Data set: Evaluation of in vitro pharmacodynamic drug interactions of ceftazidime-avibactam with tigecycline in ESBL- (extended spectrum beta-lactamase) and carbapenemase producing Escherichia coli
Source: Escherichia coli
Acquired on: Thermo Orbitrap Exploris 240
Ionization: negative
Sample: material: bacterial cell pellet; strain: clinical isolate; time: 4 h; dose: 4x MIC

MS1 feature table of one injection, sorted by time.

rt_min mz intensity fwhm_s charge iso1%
1.29 293.1800 1.9e5 6 - -
1.29 255.1004 1.7e5 22 - -
1.29 208.9349 1.0e5 11 - -
1.29 173.9578 9.4e4 11 - -
1.30 119.0172 7.2e5 19 - -
1.30 94.9807 5.3e5 19 - -
1.30 100.9338 3.4e5 13 - -
1.30 351.2215 2.8e5 13 - -
1.30 310.9024 2.8e5 10 - -
1.30 292.9462 1.0e5 10 - -
1.31 265.1482 7.6e5 21 - -
1.31 232.9250 6.7e5 11 - -
1.31 309.1750 2.3e5 9 - -
1.31 257.9610 8.3e4 9 - -
1.31 784.5105 8.0e4 11 - -
1.32 61.0182 1.9e6 3 - -
1.32 131.0365 9.0e5 2 - -
1.32 685.4631 1.6e5 14 2 75
1.32 235.1216 1.6e5 22 - -
1.32 119.0253 1.3e5 8 - -
1.32 353.2170 1.2e5 14 - -
1.32 229.1560 1.1e5 17 - -
1.32 241.1202 9.7e4 8 - -
1.32 253.1210 9.6e4 7 - -
1.32 174.0675 9.1e4 15 - -
1.32 393.2688 8.8e4 4 - -
1.32 290.1162 8.5e4 4 - -
1.32 164.0832 8.1e4 11 - -
1.33 256.9614 4.3e5 12 - -
1.33 313.1649 2.8e5 9 - -
1.33 183.1393 1.5e5 8 - -
1.33 334.9390 1.3e5 10 - -
1.33 233.9245 1.2e5 11 - -
1.33 666.4556 1.1e5 17 - -
1.33 313.0788 8.5e4 19 - -
1.34 319.2317 2.2e5 12 - -
1.34 219.1029 2.0e5 7 - -
1.34 136.9914 1.6e5 19 - -
1.35 145.0522 1.5e6 4 - -
1.35 305.2159 4.1e5 14 1 28
1.35 699.4788 3.5e5 20 2 92
1.35 695.4914 2.5e5 14 - -
1.35 299.2595 2.0e5 9 - -
1.35 353.2010 1.7e5 22 - -
1.36 148.0519 4.3e5 12 - -
1.36 117.9289 2.0e5 21 - -
1.36 148.0631 1.4e5 4 - -
1.36 172.1427 8.6e4 6 - -
1.37 687.9804 1.6e6 21 - -
1.37 327.1806 2.3e5 11 - -
1.37 120.0205 2.0e5 8 - -
1.37 379.2531 1.9e5 11 - -
1.37 147.0315 1.7e5 12 - -
1.37 156.0016 1.3e5 19 - -
1.37 239.0960 1.1e5 3 - -
1.37 397.2273 1.0e5 13 - -
1.37 287.1868 9.4e4 4 - -
1.38 297.1533 1.6e6 11 1 17
1.38 686.4716 1.0e6 22 - -
1.38 99.0202 7.1e5 6 - -
1.38 90.0099 7.1e5 6 - -
1.38 67.0303 6.9e5 6 - -
1.38 108.0205 5.5e5 6 - -
1.38 708.5013 2.6e5 14 - -
1.38 672.4550 2.5e5 21 - -
1.38 137.0359 1.8e5 4 - -
1.38 166.9840 1.3e5 17 - -
1.38 221.0311 1.1e5 13 - -
1.38 74.0248 1.1e5 7 - -
1.38 115.0515 9.6e4 12 - -
1.39 155.1080 6.5e5 4 - -
1.39 680.4715 5.2e5 20 2 99
1.39 674.9719 3.6e5 19 - -
1.39 166.0546 3.1e5 21 - -
1.39 702.9995 1.9e5 19 - -
1.39 228.0894 1.7e5 23 - -
1.39 327.2546 1.6e5 4 - -
1.39 568.3647 1.1e5 9 - -
1.39 337.1850 1.1e5 9 - -
1.39 285.2437 8.2e4 8 - -
1.40 91.0303 2.0e6 6 - -
1.40 109.0409 1.8e6 3 - -
1.40 131.0365 1.7e6 3 - -
1.40 133.0522 1.7e6 6 - -
1.40 157.0522 1.3e6 3 - -
1.40 130.0413 1.3e6 3 1 10
1.40 132.0569 1.2e6 5 - -
1.40 163.0628 1.2e6 8 - -
1.40 118.0413 1.2e6 3 - -
1.40 121.0521 1.2e6 3 - -
1.40 120.0569 1.2e6 8 - -
1.40 124.0518 1.1e6 8 - -
1.40 147.0679 1.0e6 5 - -
1.40 122.0362 7.8e5 6 - -
1.40 82.0412 6.9e5 9 - -
1.40 65.9986 6.5e5 6 - -
1.40 116.0256 6.1e5 6 - -
1.40 134.0362 5.6e5 8 - -
1.40 263.1291 5.5e5 4 1 26
1.40 82.0300 5.4e5 3 - -
1.40 136.0518 5.1e5 3 - -
1.40 123.0566 4.7e5 3 - -
1.40 105.0460 4.6e5 6 - -
1.40 713.4947 4.1e5 21 2 95
1.40 138.0675 3.9e5 8 - -
1.40 96.0568 3.7e5 5 - -
1.40 205.0733 3.6e5 20 - -
1.40 150.0676 3.6e5 3 - -
1.40 144.0569 3.6e5 9 - -
1.40 95.0252 3.5e5 9 - -
1.40 134.0600 3.3e5 8 - -
1.40 177.0785 3.3e5 8 - -
1.40 143.0366 2.5e5 11 - -
1.40 190.0737 2.3e5 21 - -
1.40 146.0362 2.2e5 10 - -
1.40 108.0569 2.1e5 6 - -
1.40 162.0676 2.1e5 17 - -
1.40 119.0365 2.0e5 21 - -
1.40 117.0207 2.0e5 11 - -
1.40 155.0366 1.8e5 12 - -
1.40 89.0146 1.6e5 7 - -
1.40 667.9649 1.4e5 16 - -
1.40 146.0475 1.3e5 6 - -
1.40 64.0068 1.3e5 3 - -
1.40 266.1515 1.2e5 19 - -
1.40 182.9889 1.2e5 21 - -
1.40 96.0092 1.1e5 9 - -
1.40 123.0202 8.1e4 7 - -
1.40 223.0286 8.1e4 26 - -
1.41 129.0923 8.8e5 4 - -
1.41 291.2003 5.7e5 12 1 21
1.41 688.9844 3.1e5 20 - -
1.41 169.1236 2.8e5 4 - -
1.41 775.5459 2.6e5 7 - -
1.41 185.0013 1.7e5 3 - -
1.41 337.2060 1.2e5 20 - -
1.41 722.0118 1.2e5 11 - -
1.42 694.4878 7.3e5 13 - -
1.42 241.1448 3.0e5 15 - -
1.42 659.4476 2.1e5 11 - -
1.42 297.1710 1.3e5 4 - -
1.42 307.1590 1.2e5 7 - -
1.42 199.0822 1.1e5 7 - -
1.43 61.0182 2.0e6 7 - -
1.43 201.1135 6.7e5 3 - -
1.43 271.2282 4.8e5 7 1 17
1.43 681.4756 2.3e5 21 - -
1.43 389.1645 1.0e5 2 - -
1.43 63.9927 8.3e4 14 - -
1.44 673.9647 7.3e5 20 - -
1.44 715.0038 6.8e5 20 - -
1.44 329.1530 5.9e5 4 1 19
1.44 233.1549 3.2e5 6 - -
1.44 356.1721 1.8e5 6 - -
1.44 431.2114 1.4e5 6 - -
1.44 375.1797 1.2e5 3 - -
1.46 221.1549 2.2e6 5 1 16
1.46 587.3593 5.8e5 3 1 30
1.46 220.1467 5.8e5 3 1 12
1.46 277.1846 4.6e5 10 - -
1.46 174.0787 2.8e5 14 - -
1.46 135.0678 2.8e5 10 - -
1.46 134.0726 2.1e5 12 - -
1.46 146.0726 1.9e5 10 - -
1.46 727.5100 1.9e5 12 2 112
1.46 467.1417 1.2e5 5 - -
1.46 197.0583 1.2e5 12 - -
1.46 241.1812 1.2e5 4 - -
1.46 245.1397 1.0e5 6 - -
1.46 323.1690 1.0e5 14 - -
1.46 165.0412 9.2e4 28 - -
1.46 267.1003 8.9e4 12 - -
1.47 309.1708 1.8e6 7 1 21
1.47 191.1081 5.6e5 3 - -
1.47 693.9805 3.7e5 21 - -
1.47 205.1600 2.1e5 29 - -
1.47 709.0027 1.9e5 20 - -
1.47 679.9648 1.5e5 20 - -
1.47 81.0459 1.5e5 9 - -
1.47 499.2376 1.2e5 5 - -
1.47 312.1902 1.2e5 4 - -
1.48 186.0788 1.4e6 7 1 9
1.48 171.0679 1.4e6 7 1 9
1.48 172.0631 1.2e6 12 1 11
1.48 159.0679 9.0e5 6 - -
1.48 225.0897 8.0e5 10 - -
1.48 198.0788 7.5e5 10 - -
1.48 184.0631 5.4e5 7 - -
1.48 200.0945 5.2e5 7 - -
1.48 252.1006 5.2e5 11 - -
1.48 237.0897 5.2e5 7 1 17
1.48 210.0788 5.1e5 7 - -
1.48 239.1053 5.1e5 6 - -
1.48 173.0836 4.7e5 6 - -
1.48 227.1053 4.7e5 4 - -
1.48 183.0679 4.4e5 7 - -
1.48 211.0740 4.3e5 13 - -
1.48 266.1162 4.2e5 8 - -
1.48 185.0836 4.1e5 6 - -
1.48 188.0945 3.9e5 9 - -
1.48 212.0945 3.8e5 16 - -
1.48 161.0835 3.7e5 4 - -
1.48 223.0741 3.4e5 4 - -
1.48 169.0523 3.3e5 7 - -
1.48 175.0628 3.1e5 18 - -
1.48 305.1272 2.7e5 6 - -
1.48 201.0897 2.7e5 7 - -
1.48 162.0788 2.6e5 9 - -
1.48 264.1006 2.5e5 5 - -
1.48 240.1006 2.5e5 17 - -
1.48 253.1209 2.5e5 4 - -
1.48 251.1053 2.4e5 6 - -
1.48 199.0740 2.4e5 14 - -
1.48 278.1161 2.1e5 10 - -
1.48 243.1002 2.1e5 7 - -
1.48 188.0580 2.1e5 9 - -
1.48 214.0737 2.0e5 15 - -
1.48 216.0893 2.0e5 17 - -
1.48 229.0846 2.0e5 10 - -
1.48 224.0944 1.9e5 10 - -
1.48 160.0519 1.8e5 8 - -
1.48 254.1162 1.8e5 9 - -
1.48 307.1429 1.8e5 7 - -
1.48 279.1115 1.8e5 6 - -
1.48 165.0784 1.7e5 5 - -
1.48 249.0897 1.7e5 6 - -
1.48 222.0788 1.6e5 8 - -
1.48 280.1319 1.6e5 8 - -
1.48 276.1005 1.6e5 11 - -
1.48 214.1101 1.5e5 7 - -
1.48 197.0835 1.5e5 8 - -
1.48 238.0849 1.5e5 5 - -
1.48 203.0941 1.5e5 13 - -
1.48 241.1208 1.4e5 5 - -
1.48 196.9723 1.4e5 4 - -
1.48 181.0522 1.4e5 6 - -
1.48 257.1160 1.4e5 7 - -
1.48 227.0690 1.3e5 7 - -
1.48 158.0726 1.3e5 17 - -
1.48 268.1320 1.3e5 7 - -
1.48 268.0953 1.3e5 6 - -
1.48 178.0625 1.3e5 7 - -
1.48 281.1272 1.1e5 4 - -
1.48 317.1273 1.1e5 7 - -
1.48 176.0944 1.1e5 12 - -
1.48 191.0577 1.1e5 17 - -
1.48 176.0580 1.1e5 11 - -
1.48 277.0957 1.1e5 6 - -
1.48 158.0556 1.1e5 12 - -
1.48 319.1428 1.1e5 5 - -
1.48 263.1054 1.0e5 9 - -
1.48 303.1115 1.0e5 5 - -
1.48 199.0628 1.0e5 15 - -
1.48 235.0739 1.0e5 5 - -
1.48 298.1299 1.0e5 26 - -
1.48 332.1383 9.5e4 7 - -
1.48 209.0585 8.7e4 4 - -
1.48 208.0631 8.7e4 6 - -
1.48 262.0849 8.5e4 4 - -
1.49 700.9883 1.4e6 21 2 111
1.49 213.0897 1.1e6 11 - -
1.49 158.0475 3.0e5 16 - -
1.49 189.0785 2.9e5 19 - -
1.49 187.0740 2.5e5 6 - -
1.49 187.0628 2.5e5 10 - -
1.49 202.0737 2.5e5 13 - -
1.49 226.0850 2.2e5 4 - -
1.49 660.9570 2.1e5 16 - -
1.49 160.0631 2.0e5 4 - -
1.49 161.0471 2.0e5 18 - -
1.49 204.0893 1.8e5 11 - -
1.49 291.1115 1.8e5 7 - -
1.49 201.0784 1.7e5 9 - -
1.49 666.9570 1.6e5 7 - -
1.49 215.1052 1.6e5 9 - -
1.49 156.0570 1.5e5 19 - -
1.49 250.0849 1.5e5 9 - -
1.49 230.1050 1.4e5 5 - -
1.49 191.0941 1.3e5 6 - -
1.49 195.0679 1.1e5 14 - -
1.49 706.9884 1.1e5 14 - -
1.49 269.1159 9.8e4 8 - -
1.49 190.0625 8.8e4 14 - -
1.49 295.2647 8.7e4 5 - -
1.50 687.4785 1.9e6 21 - -
1.50 686.9725 9.4e5 19 - -
1.50 311.1867 5.5e5 6 - -
1.50 243.1968 4.9e5 4 - -
1.50 215.1654 3.9e5 7 - -
1.50 199.1342 3.2e5 13 - -
1.50 681.9791 1.9e5 6 - -
1.50 313.2389 1.7e5 5 - -
1.50 189.0922 1.7e5 3 - -
1.50 345.1016 1.5e5 4 - -
1.50 469.3651 1.5e5 5 - -
1.50 341.2702 1.3e5 11 - -
1.50 295.1376 1.2e5 5 - -
1.50 125.9002 1.1e5 8 - -
1.51 673.4630 1.0e6 20 - -
1.51 81.5011 4.7e5 3 - -
1.51 270.2077 3.9e5 5 - -
1.51 97.0044 2.1e5 5 - -
1.51 85.9997 1.4e5 10 - -
1.51 85.0045 1.4e5 11 - -
1.51 389.2917 1.2e5 4 - -
1.52 101.0609 2.3e6 5 1 6
1.52 116.9287 1.9e6 21 - -
1.52 239.1292 3.1e5 6 - -
1.52 98.0249 3.0e5 8 - -
1.52 229.1812 2.2e5 9 - -
1.52 133.0409 1.1e5 4 - -
1.52 257.2126 1.1e5 7 - -
1.52 296.1268 9.8e4 6 - -
1.52 397.2274 8.8e4 5 - -
1.53 700.4873 1.7e6 21 - -
1.53 236.0966 5.5e5 5 - -
1.53 707.9959 4.1e5 20 - -
1.53 79.0303 3.2e5 16 - -
1.53 667.4625 2.1e5 9 - -
1.53 214.0930 1.2e5 11 - -
1.53 98.0361 9.4e4 6 - -
1.53 189.0897 8.8e4 18 - -
1.53 60.0202 8.2e4 4 - -
1.54 185.1185 9.3e5 6 - -
1.54 694.9881 5.3e5 20 1 26
1.54 771.5181 2.4e5 6 - -
1.54 235.0977 2.2e5 4 - -
1.54 249.1532 1.5e5 4 - -
1.54 141.0923 1.4e5 5 - -
1.54 226.0930 9.2e4 7 - -
1.55 707.4868 2.0e6 4 1 47
1.55 731.4867 1.9e6 4 1 40
1.55 83.0585 1.3e6 3 - -
1.55 717.4713 1.1e6 5 1 38
1.55 81.5012 1.1e6 2 - -
1.55 255.1240 1.1e6 4 - -
1.55 79.9438 9.7e5 4 - -
1.55 701.9957 9.5e5 20 - -
1.55 679.4549 8.4e5 4 - -
1.55 84.6158 3.8e5 4 - -
1.55 81.6126 3.3e5 4 - -
1.55 85.9491 2.7e5 4 - -
1.55 801.5650 2.7e5 5 - -
1.55 80.0553 2.7e5 3 - -
1.55 777.5950 2.6e5 4 - -
1.55 341.1796 2.2e5 4 - -
1.55 93.0095 2.0e5 4 - -
1.55 295.1553 1.9e5 6 - -
1.55 743.4871 1.8e5 6 - -
1.55 77.0532 1.8e5 2 - -
1.55 355.1956 1.8e5 6 - -
1.55 391.1803 1.4e5 4 - -
1.55 84.3918 1.4e5 3 - -
1.55 84.7272 1.3e5 4 - -
1.55 94.0048 1.3e5 4 - -
1.55 96.0092 1.3e5 9 - -
1.55 93.0208 1.2e5 6 - -
1.55 135.0314 1.1e5 15 - -
1.55 88.0041 1.0e5 4 - -
1.55 156.9988 9.7e4 20 - -
1.55 61.9818 9.2e4 19 - -
1.55 722.0119 9.1e4 4 - -
1.56 845.6575 2.4e6 4 1 62
1.56 92.0255 1.5e6 3 - -
1.56 131.0365 1.4e6 2 - -
1.56 99.0201 1.1e6 3 - -
1.56 66.0098 1.1e6 2 - -
1.56 665.4399 8.7e5 4 1 30
1.56 90.0099 8.2e5 2 - -
1.56 69.0095 8.1e5 2 - -
1.56 108.0205 7.3e5 5 - -
1.56 68.0143 7.3e5 9 - -
1.56 122.0361 5.8e5 2 - -
1.56 104.0256 5.5e5 2 - -
1.56 659.4659 4.2e5 2 - -
1.56 66.0180 4.1e5 6 - -
1.56 673.4810 4.0e5 2 - -
1.56 763.5125 3.5e5 2 - -
1.56 277.1447 2.9e5 4 - -
1.56 671.4655 2.1e5 2 - -
1.56 117.0208 2.0e5 6 - -
1.56 247.1376 1.6e5 4 - -
1.56 135.0202 1.5e5 9 - -
1.56 84.0092 1.2e5 4 - -
1.56 663.4242 8.6e4 2 - -
1.57 200.9996 1.8e6 2 - -
1.57 645.4498 6.9e5 3 1 31
1.57 273.1345 4.5e5 4 - -
1.57 196.0632 3.3e5 5 - -
1.57 201.1498 3.3e5 4 - -
1.57 110.0361 2.5e5 4 - -
1.57 170.0474 2.4e5 4 - -
1.57 327.1642 2.3e5 2 - -
1.57 256.1920 2.1e5 4 - -
1.57 75.0089 1.6e5 9 - -
1.57 221.1185 1.6e5 4 - -
1.57 127.0766 1.6e5 6 - -
1.57 349.1329 1.5e5 6 - -
1.57 271.1190 1.1e5 6 - -
1.57 174.0675 9.1e4 5 - -
